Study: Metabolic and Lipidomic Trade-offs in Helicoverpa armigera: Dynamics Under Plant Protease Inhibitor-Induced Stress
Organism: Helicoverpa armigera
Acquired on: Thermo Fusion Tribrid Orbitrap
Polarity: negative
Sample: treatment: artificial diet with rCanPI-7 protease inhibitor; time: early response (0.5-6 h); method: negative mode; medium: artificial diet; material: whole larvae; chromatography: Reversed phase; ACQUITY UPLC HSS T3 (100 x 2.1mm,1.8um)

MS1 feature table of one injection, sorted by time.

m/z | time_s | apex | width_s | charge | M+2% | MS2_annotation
326.9032 | 6 | 1.7e5 | 17 | - | - |
394.8905 | 8 | 3.8e5 | 20 | 1 | - |
520.9100 | 28 | 1.6e5 | 20 | 1 | - |
384.9352 | 29 | 1.8e5 | 23 | - | - |
452.9226 | 30 | 2.1e5 | 22 | - | - |
588.8976 | 30 | 1.2e5 | 20 | 1 | - |
359.0983 | 33 | 6.6e6 | 6 | - | - |
377.0861 | 33 | 6.7e5 | 7 | 1 | 35 |
421.9963 | 33 | 6.2e5 | 5 | - | - |
391.1019 | 33 | 5.1e5 | 7 | 1 | 31 |
330.0602 | 33 | 4.6e5 | 7 | - | - |
553.1551 | 33 | 1.6e5 | 6 | - | - | C19H34ClO16-
281.0365 | 33 | 1.3e5 | 7 | - | - |
349.0707 | 35 | 1.0e7 | 8 | 1 | 32 |
441.0063 | 35 | 7.3e6 | 7 | 1 | 2 |
401.1309 | 35 | 1.3e6 | 8 | 1 | - |
376.0892 | 35 | 9.5e5 | 7 | - | - |
370.9752 | 35 | 8.7e5 | 7 | - | - |
457.0012 | 35 | 8.4e5 | 7 | - | - |
347.9966 | 35 | 7.1e5 | 7 | - | - |
279.0394 | 35 | 3.8e5 | 7 | - | - |
256.0598 | 35 | 3.6e5 | 7 | - | - |
563.1842 | 35 | 3.5e5 | 9 | 1 | 6 |
549.1686 | 35 | 2.7e5 | 9 | 1 | - |
380.7147 | 35 | 2.2e5 | 7 | - | - |
511.1236 | 35 | 2.0e5 | 7 | - | - |
360.7133 | 35 | 1.9e5 | 7 | - | - |
362.7139 | 35 | 1.8e5 | 8 | - | - |
365.0646 | 35 | 1.5e5 | 7 | - | - |
306.9691 | 35 | 1.5e5 | 7 | - | - |
663.1721 | 35 | 1.3e5 | 7 | - | - |
355.1259 | 35 | 1.2e5 | 8 | - | - |
258.0568 | 35 | 1.2e5 | 7 | - | - |
427.0869 | 37 | 2.0e7 | 7 | 1 | 3 |
372.0765 | 37 | 1.4e6 | 7 | 1 | 5 |
387.1152 | 37 | 1.2e6 | 8 | 1 | 8 |
443.0812 | 37 | 9.5e5 | 7 | 1 | - |
521.1526 | 37 | 7.1e5 | 10 | 1 | 4 | C21H29O15-
417.1050 | 37 | 5.0e5 | 7 | 1 | - |
294.0838 | 37 | 4.3e5 | 10 | 1 | - | C10H16NO9-
334.0763 | 37 | 3.6e5 | 7 | - | - |
302.1017 | 37 | 3.3e5 | 9 | - | - | Glycero-3-phosphocholine, C8H20NO6P [M+HCOO]-
357.0578 | 37 | 2.9e5 | 7 | - | - |
341.1096 | 37 | 2.5e5 | 8 | 1 | - |
475.1470 | 37 | 2.2e5 | 9 | 1 | - |
438.2006 | 37 | 2.1e5 | 8 | 1 | - |
293.0497 | 37 | 1.9e5 | 7 | - | - |
388.0715 | 37 | 1.8e5 | 7 | - | - |
267.0741 | 37 | 1.6e5 | 8 | - | - |
243.0628 | 37 | 1.5e5 | 9 | - | - |
308.0759 | 37 | 1.5e5 | 7 | - | - |
289.0684 | 37 | 1.5e5 | 11 | - | - |
431.1198 | 37 | 1.3e5 | 7 | - | - |
444.1244 | 37 | 1.2e5 | 7 | - | - |
491.1421 | 37 | 1.2e5 | 11 | 1 | - |
365.1357 | 37 | 9.9e4 | 10 | 1 | - |
282.0850 | 37 | 9.8e4 | 9 | - | - |
499.1348 | 37 | 9.8e4 | 7 | - | - |
487.1797 | 37 | 9.4e4 | 7 | - | - |
359.0998 | 39 | 6.0e7 | 11 | 1 | 3 |
329.0886 | 39 | 3.3e6 | 11 | 1 | 2 |
459.1633 | 39 | 1.6e6 | 9 | 1 | 49 |
442.1364 | 39 | 4.1e5 | 7 | 1 | - |
264.0286 | 39 | 3.7e5 | 7 | 1 | - |
443.1568 | 39 | 3.2e5 | 9 | 1 | - |
461.1316 | 39 | 2.1e5 | 9 | 1 | 88 |
471.0771 | 39 | 1.7e5 | 7 | - | - |
266.0889 | 39 | 1.2e5 | 11 | - | - |
445.1475 | 39 | 1.2e5 | 11 | 1 | 87 |
485.0928 | 39 | 1.2e5 | 7 | - | - |
229.0238 | 39 | 1.2e5 | 7 | - | - |
478.1404 | 39 | 1.2e5 | 9 | 1 | - |
447.1153 | 39 | 9.4e4 | 9 | - | - |
432.1520 | 40 | 2.5e6 | 9 | 1 | 3 |
418.1367 | 40 | 1.3e6 | 11 | 1 | 2 |
313.0937 | 40 | 9.3e5 | 9 | 1 | - |
443.0609 | 40 | 8.5e5 | 9 | 1 | 8 |
478.1733 | 40 | 4.9e5 | 9 | 1 | - |
444.1887 | 40 | 4.4e5 | 7 | 1 | - |
508.1840 | 40 | 2.5e5 | 7 | 1 | - |
527.0228 | 40 | 2.2e5 | 7 | 1 | - |
436.1259 | 40 | 2.2e5 | 9 | 1 | - |
482.1682 | 40 | 1.8e5 | 9 | 1 | - |
359.0828 | 40 | 1.7e5 | 9 | 1 | - |
319.1041 | 40 | 1.7e5 | 9 | 1 | - |
413.0499 | 40 | 1.5e5 | 9 | - | - |
296.8830 | 40 | 1.2e5 | 7 | - | - |
299.0447 | 40 | 1.1e5 | 7 | 1 | - |
462.1455 | 40 | 1.0e5 | 7 | 1 | - |
460.1830 | 40 | 1.0e5 | 7 | - | - |
310.1152 | 40 | 9.9e4 | 9 | - | - |
385.1411 | 40 | 9.5e4 | 9 | - | - |
403.1257 | 42 | 5.7e6 | 9 | 1 | 3 |
393.1776 | 44 | 7.1e5 | 11 | 1 | - |
481.1365 | 44 | 5.7e5 | 9 | 1 | 4 |
537.2933 | 44 | 2.7e5 | 11 | 1 | - | C25H45O12-
433.1362 | 44 | 1.8e5 | 13 | 1 | - |
431.1569 | 44 | 1.7e5 | 9 | - | - |
419.1207 | 44 | 1.6e5 | 14 | 1 | - | C17H23O12-
514.2857 | 46 | 1.5e6 | 11 | 1 | 5 |
335.0779 | 46 | 5.0e5 | 7 | 1 | - |
377.1824 | 46 | 3.6e5 | 9 | 1 | - |
439.2823 | 46 | 3.1e5 | 14 | 1 | - | C23H39N2O6-
343.2132 | 46 | 2.9e5 | 13 | 1 | - | C18H31O6-
445.1725 | 46 | 2.7e5 | 9 | 1 | - |
449.1311 | 46 | 2.7e5 | 16 | 1 | 21 | C18H25O13-
491.2875 | 46 | 1.1e5 | 13 | 1 | - | C24H43O10-
271.1558 | 46 | 1.1e5 | 14 | 1 | - |
317.0673 | 46 | 9.5e4 | 9 | 1 | - | C16H13O7-
301.0724 | 48 | 7.7e6 | 9 | 1 | 1 | C16H13O6-
468.1633 | 48 | 6.3e5 | 11 | 1 | - |
273.1713 | 48 | 4.4e5 | 13 | 1 | - |
418.2818 | 48 | 2.0e5 | 13 | 1 | - | C21H40NO7-
449.2764 | 48 | 1.5e5 | 14 | 1 | - |
403.2706 | 49 | 2.5e5 | 11 | 1 | - | C21H39O7-
393.2053 | 49 | 2.4e5 | 11 | 1 | - | C18H34O7P-
596.3220 | 49 | 1.9e5 | 9 | 1 | - |
987.5196 | 49 | 1.9e5 | 11 | 1 | 18 |
347.2443 | 49 | 1.2e5 | 11 | 1 | - |
508.2691 | 49 | 1.2e5 | 11 | 1 | - |
393.0988 | 49 | 1.1e5 | 11 | 1 | - |
325.2028 | 51 | 3.9e5 | 14 | 1 | - | C18H29O5-
345.2286 | 51 | 3.6e5 | 14 | 1 | - | C18H33O6-
413.1953 | 51 | 1.8e5 | 11 | 1 | - |
301.2014 | 51 | 1.1e5 | 14 | 1 | - |
447.1350 | 51 | 1.1e5 | 11 | 1 | - |
329.2337 | 53 | 1.1e7 | 13 | 1 | 2 |
327.2186 | 53 | 1.4e6 | 18 | 1 | 6 | C18H31O5-
441.2976 | 53 | 8.4e5 | 13 | 1 | 3 | C23H41N2O6-
397.2712 | 53 | 1.3e5 | 11 | 1 | - | C21H37N2O5-
267.0666 | 53 | 1.3e5 | 9 | 1 | - |
659.4756 | 53 | 1.1e5 | 11 | 1 | - |
464.3023 | 55 | 1.3e6 | 9 | 1 | 4 |
331.2481 | 55 | 1.1e6 | 13 | 1 | 2 |
498.2902 | 55 | 9.2e5 | 11 | 1 | 5 |
255.1605 | 55 | 5.0e5 | 13 | 1 | - | C14H23O4-
397.2211 | 55 | 2.0e5 | 14 | 1 | - |
519.2819 | 55 | 1.1e5 | 14 | 1 | - |
423.2870 | 57 | 3.7e6 | 11 | 1 | 3 | C23H39N2O5-
399.2868 | 57 | 2.2e5 | 11 | 1 | - | C21H39N2O5-
257.1760 | 58 | 1.6e6 | 13 | 1 | 1 | C14H25O4-
283.0614 | 58 | 6.0e5 | 9 | 1 | - |
475.2917 | 58 | 5.4e5 | 11 | 1 | 4 | C24H43O9-
521.2973 | 58 | 3.4e5 | 11 | 1 | 5 | C25H45O11-
400.2707 | 60 | 1.6e5 | 13 | 1 | - |
490.2580 | 60 | 1.6e5 | 16 | 1 | - |
452.3021 | 60 | 1.4e5 | 9 | 1 | - |
580.3262 | 62 | 5.7e5 | 12 | 1 | 6 |
309.2075 | 62 | 4.9e5 | 20 | 1 | - | C18H29O4-
492.2736 | 62 | 3.6e5 | 12 | 1 | 4 |
421.2713 | 62 | 2.9e5 | 20 | 1 | - | C23H37N2O5-
578.3106 | 62 | 2.4e5 | 12 | 1 | - |
443.3129 | 62 | 1.7e5 | 11 | 1 | - | C23H43N2O6-
425.3021 | 64 | 7.1e5 | 11 | 1 | 3 |
534.2281 | 64 | 2.9e5 | 11 | 1 | 5 |
431.2651 | 64 | 2.7e5 | 18 | 1 | 4 |
377.2099 | 64 | 2.5e5 | 12 | 1 | - | C18H34O6P-
420.2508 | 64 | 1.8e5 | 11 | 1 | - |
283.1916 | 64 | 1.5e5 | 20 | 1 | - |
471.0622 | 64 | 1.0e5 | 11 | 1 | 58 |
457.2810 | 66 | 1.1e5 | 12 | 1 | - |
395.2440 | 67 | 7.7e5 | 11 | 1 | 3 |
433.2807 | 67 | 4.8e5 | 12 | 1 | 3 |
285.2072 | 67 | 3.7e5 | 14 | 1 | - | C16H29O4-
259.1916 | 67 | 3.2e5 | 9 | 1 | - | C14H27O4-
431.2207 | 67 | 1.2e5 | 11 | 1 | 35 |
441.2496 | 67 | 9.5e4 | 11 | 1 | - | C23H37O8-
293.1759 | 69 | 2.0e5 | 28 | 1 | - | C17H25O4-
423.2529 | 69 | 9.4e4 | 11 | 1 | 31 |
311.2233 | 73 | 5.3e6 | 21 | 1 | - | C18H31O4-
463.2704 | 73 | 6.0e5 | 12 | 1 | 4 |
448.3071 | 73 | 5.5e5 | 11 | 1 | 4 |
327.2289 | 73 | 2.8e5 | 11 | 1 | - | C17H31N2O4-
379.2103 | 73 | 1.9e5 | 21 | 1 | - | C19H32NaO6-
431.1841 | 74 | 7.6e5 | 11 | 1 | 3 |
453.2860 | 74 | 7.3e5 | 11 | 1 | 4 |
407.2805 | 74 | 4.7e5 | 11 | 1 | 3 |
421.1558 | 74 | 1.5e5 | 11 | 1 | 23 |
315.2535 | 74 | 9.3e4 | 16 | - | - |
423.2762 | 76 | 9.4e4 | 25 | - | - |
423.2865 | 78 | 4.1e6 | 12 | 1 | 3 | C23H39N2O5-
593.2739 | 78 | 3.5e6 | 14 | 1 | 7 | LPI 18:3, C27H47O12P [M-H]-
265.1481 | 78 | 1.3e6 | 11 | 1 | 4 |
617.2738 | 78 | 8.5e5 | 12 | 1 | 7 | LPI 20:5, C29H47O12P [M-H]-
459.2967 | 78 | 2.0e5 | 12 | 1 | 5 |
491.2742 | 78 | 1.9e5 | 12 | - | - | C24H40N2NaO7-
661.2614 | 78 | 1.3e5 | 14 | 1 | 7 |
518.2527 | 80 | 1.9e6 | 14 | 1 | 4 | C24H41NO9P-
542.2529 | 80 | 4.3e5 | 14 | 1 | 7 |
287.2229 | 80 | 1.4e5 | 20 | 1 | - | C16H31O4-
625.4693 | 80 | 1.2e5 | 12 | 1 | - |
661.2767 | 80 | 1.1e5 | 21 | 1 | - |
313.2383 | 82 | 1.5e7 | 9 | 1 | 2 | C18H33O4-
297.1531 | 82 | 9.6e5 | 14 | 1 | 5 |
627.4847 | 83 | 5.7e5 | 11 | 1 | 8 | C36H67O8-
313.2493 | 83 | 9.6e4 | 12 | 1 | - |
381.2260 | 85 | 6.6e5 | 14 | 1 | 2 | C19H34NaO6-
390.2400 | 85 | 2.4e5 | 12 | 1 | - | C21H32N3O4-
349.2152 | 85 | 2.2e5 | 12 | 1 | 31 |
505.2576 | 85 | 2.1e5 | 14 | 1 | - |
649.4669 | 85 | 1.9e5 | 12 | 1 | 9 | C36H66NaO8-
550.2231 | 85 | 1.1e5 | 14 | 1 | - |
313.2277 | 85 | 1.0e5 | 14 | 1 | - |
449.2135 | 87 | 1.8e5 | 16 | 1 | - |
353.2447 | 87 | 1.7e5 | 18 | 1 | - | C19H33N2O4-
391.2620 | 89 | 1.2e5 | 12 | 1 | - |
569.2737 | 90 | 1.6e5 | 14 | 1 | 5 | LPI 16:1, C25H47O12P [M-H]-
341.2445 | 90 | 1.1e5 | 11 | 1 | - | C18H33N2O4-
415.2703 | 92 | 2.9e5 | 12 | 1 | - |
494.2527 | 92 | 2.8e5 | 12 | 1 | 4 | C22H41NO9P-
536.2998 | 92 | 1.7e5 | 11 | 1 | - | LPC 16:2, C24H46NO7P [M+HCOO]-
293.2124 | 94 | 3.5e5 | 12 | 1 | - | C18H29O3-
309.1746 | 94 | 1.9e5 | 12 | 1 | - |
425.3024 | 96 | 1.2e6 | 14 | 1 | 3 | C23H41N2O5-
663.2771 | 96 | 4.6e5 | 11 | 1 | 7 | C30H48O14P-
731.2647 | 96 | 1.7e5 | 9 | 1 | 9 |
379.2605 | 96 | 1.6e5 | 16 | 1 | - |
595.2902 | 99 | 1.3e7 | 19 | 1 | 6 |
586.3163 | 99 | 2.6e5 | 16 | 1 | 5 | LPC 20:5, C28H48NO7P [M+HCOO]-
476.2773 | 101 | 1.1e6 | 14 | 1 | 4 |
1070.5605 | 103 | 1.3e5 | 12 | 1 | 20 |
1116.5659 | 103 | 9.5e4 | 16 | 1 | 35 |
474.2628 | 105 | 1.7e7 | 12 | 1 | 8 |
520.2690 | 105 | 1.3e7 | 18 | 1 | 5 | LPS 18:2, C24H44NO9P [M-H]-
562.3161 | 105 | 7.0e6 | 14 | 1 | 6 | LPC 18:3, C26H48NO7P [M+HCOO]-
311.1690 | 105 | 1.8e6 | 18 | 1 | 4 | C17H27O3S-
498.2632 | 105 | 4.0e5 | 16 | 1 | 7 | LPE 20:5, C25H42NO7P [M-H]-
995.5396 | 105 | 2.5e5 | 12 | 1 | 20 |
949.5341 | 105 | 1.9e5 | 12 | 1 | 17 |
630.3033 | 105 | 1.9e5 | 19 | 1 | 7 | C28H50NNaO11P-
991.5812 | 105 | 1.7e5 | 11 | 1 | 17 |
1037.5867 | 105 | 1.3e5 | 12 | 1 | 21 |
598.2965 | 105 | 1.2e5 | 21 | - | - |
542.2507 | 106 | 7.4e5 | 23 | 1 | 5 |
790.5257 | 106 | 1.8e5 | 9 | 1 | 10 |
474.2460 | 106 | 1.3e5 | 14 | 1 | - |
353.2007 | 106 | 1.1e5 | 12 | 1 | - |
315.2542 | 108 | 3.6e6 | 12 | 1 | 2 | C18H35O4-
512.3002 | 108 | 3.5e5 | 14 | 1 | 5 | LPC 14:0, C22H46NO7P [M+HCOO]-
351.2311 | 108 | 1.2e5 | 12 | 1 | 45 |
474.2430 | 108 | 1.1e5 | 14 | 1 | - |
405.2762 | 110 | 1.4e6 | 14 | 1 | 3 |
520.2602 | 110 | 1.4e5 | 11 | - | - |
507.2733 | 112 | 1.4e6 | 14 | 1 | 4 |
485.0690 | 112 | 1.5e5 | 12 | 1 | 11 |
534.2844 | 112 | 9.9e4 | 14 | 1 | - |
355.2604 | 113 | 2.6e6 | 12 | 1 | 2 | C19H35N2O4-
610.2380 | 113 | 2.4e5 | 27 | 1 | - |
678.2256 | 115 | 1.1e5 | 23 | 1 | 6 |
423.2479 | 115 | 1.0e5 | 14 | - | - |
367.2602 | 117 | 3.9e5 | 16 | 1 | 3 |
518.2898 | 117 | 1.9e5 | 14 | 1 | - | C25H45NO8P-
538.3153 | 120 | 1.2e6 | 14 | 1 | 5 |
450.2628 | 120 | 4.9e5 | 16 | 1 | 3 |
293.1798 | 120 | 3.5e5 | 14 | 1 | 2 |
295.2278 | 122 | 4.0e6 | 16 | 1 | 2 | C18H31O3-
363.2153 | 122 | 2.1e5 | 14 | 1 | - | C19H32NaO5-
559.3128 | 122 | 1.5e5 | 14 | 1 | 6 |
571.2889 | 124 | 8.5e5 | 18 | 1 | 6 | LPI 16:0, C25H49O12P [M-H]-
452.2783 | 126 | 4.8e5 | 12 | 1 | 3 | C21H43NO7P-
325.1843 | 128 | 1.7e6 | 14 | 1 | 5 | C18H29O3S-
381.2759 | 128 | 8.6e5 | 11 | 1 | 3 | C21H37N2O4-
293.2125 | 128 | 5.2e5 | 16 | 1 | 5 |
496.2683 | 128 | 3.4e5 | 12 | 1 | 4 | LPS 16:0, C22H44NO9P [M-H]-
433.2360 | 129 | 4.0e5 | 9 | 1 | 2 | C21H39O7P [M-H]-
700.3066 | 131 | 2.5e5 | 7 | 1 | - |
447.2525 | 131 | 1.6e5 | 16 | 1 | - |
476.2779 | 133 | 6.8e6 | 5 | - | - | C23H44NO7P [M-H]-
1151.6526 | 135 | 1.2e5 | 12 | 1 | 19 |
564.3338 | 136 | 8.1e7 | 12 | 1 | 6 | C26H50NO7P [M+HCOO]-
1083.6655 | 136 | 2.5e6 | 11 | 1 | 22 |
632.3196 | 136 | 7.4e5 | 39 | 1 | 7 | C28H52NNaO11P-
504.3106 | 136 | 6.3e5 | 11 | 1 | 4 | C25H47NO7P-
476.3011 | 136 | 2.8e5 | 21 | 1 | - |
554.3045 | 136 | 2.3e5 | 18 | 1 | 32 |
565.3046 | 136 | 1.6e5 | 12 | - | - |
476.2807 | 138 | 6.3e7 | 16 | 1 | 4 | C23H44NO7P [M-H]-
995.6136 | 138 | 3.4e6 | 12 | 1 | 17 |
597.3062 | 138 | 2.0e6 | 25 | 1 | 6 | LPI 18:1, C27H51O12P [M-H]-
564.3082 | 138 | 5.2e5 | 14 | 1 | - |
279.2336 | 138 | 1.5e5 | 19 | 1 | - |
564.3007 | 138 | 1.4e5 | 18 | - | - |
588.3073 | 138 | 1.3e5 | 14 | 1 | - |
477.2592 | 138 | 1.1e5 | 14 | - | - |
526.3158 | 138 | 1.1e5 | 21 | 1 | - |
953.5668 | 140 | 1.5e6 | 12 | 1 | 15 |
564.3232 | 140 | 9.4e5 | 12 | - | - |
476.2653 | 140 | 4.5e5 | 23 | 1 | - |
1063.6019 | 140 | 1.7e5 | 32 | 1 | 22 |
476.2549 | 140 | 1.2e5 | 23 | 1 | - |
1041.6201 | 142 | 1.0e5 | 19 | 1 | 15 |
522.2850 | 145 | 2.5e6 | 30 | 1 | 4 | C24H45NO9P-
369.2768 | 145 | 1.7e5 | 25 | 1 | 3 | C20H37N2O4-
884.5807 | 147 | 1.3e6 | 12 | 1 | 15 |
926.6278 | 147 | 4.2e5 | 14 | 1 | 18 |
407.3084 | 147 | 9.4e4 | 14 | 1 | - |
407.2930 | 149 | 1.6e7 | 16 | 1 | 3 | C23H40N2O4 [M-H]-
297.2441 | 149 | 9.6e5 | 27 | 1 | 2 | C18H33O3-
815.5938 | 149 | 6.4e5 | 11 | 1 | 12 |
893.5851 | 149 | 3.4e5 | 11 | 1 | 19 |
443.2694 | 149 | 1.9e5 | 14 | 1 | 28 |
470.2902 | 149 | 1.2e5 | 12 | 1 | - |
519.3203 | 149 | 1.1e5 | 16 | 1 | 6 |
485.2828 | 151 | 3.3e6 | 32 | 1 | 5 |
596.3359 | 151 | 1.0e5 | 14 | 1 | 9 |
552.3323 | 154 | 1.1e5 | 21 | 1 | - |
509.2891 | 159 | 3.2e5 | 18 | 1 | 4 |
544.2671 | 161 | 6.4e5 | 39 | 1 | 5 |
612.2539 | 163 | 2.3e5 | 21 | 1 | 6 |
700.3068 | 163 | 1.7e5 | 23 | 1 | 8 |
475.2825 | 163 | 1.4e5 | 27 | - | - |
680.2415 | 165 | 1.1e5 | 21 | 1 | - |
561.3291 | 168 | 4.6e5 | 14 | 1 | 5 |
339.2001 | 168 | 4.1e5 | 25 | 1 | 5 |
366.2650 | 172 | 1.4e5 | 16 | 1 | - |
372.2756 | 175 | 1.0e5 | 16 | 1 | - |
540.3314 | 179 | 8.3e6 | 14 | 1 | 5 | LPC 16:0, C24H50NO7P [M+HCOO]-
608.3184 | 179 | 5.4e5 | 14 | 1 | 6 | C26H52NNaO11P-
676.3059 | 179 | 2.5e5 | 16 | 1 | 8 |
744.2935 | 181 | 1.3e5 | 16 | 1 | 10 |
435.2517 | 186 | 1.8e5 | 16 | 1 | 3 | C21H40O7P-
383.2916 | 190 | 3.9e6 | 11 | 1 | 3 | C21H39N2O4-
451.2789 | 190 | 2.8e5 | 11 | - | - |
519.2665 | 190 | 1.3e5 | 12 | - | - |
566.3178 | 198 | 9.4e4 | 14 | 1 | 11 |
566.3481 | 200 | 2.6e7 | 16 | 1 | 6 | C26H52NO7P [M+HCOO]-
634.3344 | 200 | 9.3e5 | 35 | 1 | 6 | C28H54NNaO11P-
452.2788 | 200 | 8.7e5 | 16 | 1 | 4 | LPE 16:0, C21H44NO7P [M-H]-
999.6435 | 200 | 6.2e5 | 10 | 1 | 17 |
1087.6958 | 200 | 4.8e5 | 12 | 1 | 22 |
702.3219 | 200 | 2.9e5 | 46 | - | - |
506.3257 | 200 | 1.8e5 | 14 | 1 | 4 |
556.3187 | 200 | 1.6e5 | 19 | 1 | 26 | C26H52ClNO7P-
478.3151 | 200 | 1.4e5 | 14 | 1 | - |
1155.6831 | 200 | 1.2e5 | 16 | 1 | - |
478.2949 | 202 | 2.3e7 | 16 | 1 | 4 |
957.5966 | 202 | 2.4e5 | 11 | 1 | 15 |
546.2819 | 204 | 6.5e5 | 35 | 1 | 5 |
478.2794 | 204 | 1.8e5 | 10 | 1 | - |
1067.6307 | 204 | 1.5e5 | 16 | 1 | 18 |
336.2547 | 205 | 1.3e5 | 16 | 1 | - |
703.3254 | 205 | 9.8e4 | 46 | - | - |
299.2593 | 209 | 1.0e5 | 25 | 1 | - |
470.3492 | 211 | 1.2e5 | 16 | 1 | - | C26H48NO6-
409.3074 | 214 | 4.7e6 | 16 | 1 | 3 | C23H41N2O4-
477.2966 | 214 | 2.3e5 | 19 | - | - |
545.2825 | 214 | 9.3e4 | 21 | - | - |
614.2692 | 218 | 2.3e5 | 38 | 1 | 6 |
592.3623 | 223 | 2.4e5 | 16 | 1 | 7 | LPC 20:2, C28H54NO7P [M+HCOO]-
770.3093 | 223 | 1.4e5 | 49 | 1 | - |
682.2566 | 223 | 1.2e5 | 40 | - | - |
554.3463 | 232 | 2.8e5 | 17 | 1 | 5 |
269.2122 | 235 | 2.7e5 | 25 | 1 | - | C16H29O3-
447.0918 | 235 | 1.9e5 | 16 | 1 | 11 |
495.2420 | 237 | 2.4e5 | 17 | 1 | 5 |
563.3437 | 242 | 3.1e5 | 15 | 1 | 5 |
389.2463 | 260 | 6.9e5 | 15 | 1 | 32 |
485.2824 | 260 | 4.9e5 | 19 | 1 | 5 |
399.2750 | 262 | 7.1e5 | 15 | 1 | 3 |
621.3278 | 285 | 4.4e5 | 15 | 1 | 8 |
653.4060 | 287 | 1.5e5 | 14 | 1 | - |
611.2992 | 287 | 9.5e4 | 14 | 1 | 33 |
636.3495 | 289 | 1.2e5 | 14 | 1 | 8 |
568.3620 | 291 | 9.9e5 | 16 | 1 | 5 |
691.3983 | 293 | 4.5e5 | 16 | 1 | 27 |
701.4271 | 294 | 1.2e6 | 16 | 1 | 11 | C40H61O10-
655.4216 | 294 | 4.8e5 | 16 | 1 | 10 | C39H59O8-
718.4172 | 294 | 1.0e5 | 16 | 1 | 9 |
271.2278 | 296 | 4.3e5 | 25 | 1 | 1 | C16H31O3-
815.4046 | 298 | 9.3e4 | 18 | 1 | 20 |
795.2737 | 300 | 2.8e5 | 12 | 1 | 16 |
681.2964 | 300 | 2.8e5 | 11 | 1 | 7 |
327.1268 | 301 | 2.2e5 | 16 | 1 | - |
449.3119 | 301 | 2.0e5 | 16 | 1 | 5 |
472.3642 | 301 | 1.2e5 | 16 | 1 | - |
411.3227 | 301 | 1.1e5 | 18 | 1 | - |
607.4585 | 301 | 9.4e4 | 80 | - | - | C36H63O7-
378.3012 | 303 | 1.2e5 | 12 | 1 | - |
497.2578 | 307 | 9.4e5 | 16 | 1 | 4 |
480.3094 | 312 | 8.3e5 | 16 | 1 | 4 |
568.3620 | 314 | 8.5e5 | 16 | 1 | 6 |
623.3801 | 316 | 8.0e5 | 14 | 1 | 9 |
613.3513 | 316 | 1.3e5 | 14 | 1 | 28 |
585.3580 | 321 | 3.9e5 | 16 | 1 | 5 |
575.3291 | 323 | 2.1e5 | 14 | 1 | 36 |
699.3355 | 323 | 9.7e4 | 14 | 1 | 10 |
523.2734 | 326 | 1.8e5 | 14 | 1 | 4 |
365.2462 | 333 | 1.3e5 | 11 | 1 | 32 |
463.2888 | 333 | 1.1e5 | 16 | 1 | - |
656.8852 | 335 | 1.5e5 | 115 | 1 | - |
582.8807 | 335 | 1.3e5 | 167 | 1 | 4 |
588.8976 | 337 | 2.7e5 | 195 | - | - |
375.2751 | 337 | 2.4e5 | 16 | 1 | - |
514.8931 | 337 | 1.6e5 | 185 | - | - |
724.8727 | 337 | 9.4e4 | 32 | 1 | 9 |
401.2907 | 341 | 8.5e5 | 20 | 1 | 3 |
392.3169 | 341 | 2.8e5 | 20 | 1 | - |
597.3283 | 342 | 2.0e5 | 14 | 1 | 8 |
513.3586 | 344 | 9.9e5 | 14 | 1 | 7 |
581.3461 | 344 | 1.6e5 | 16 | 1 | 7 |
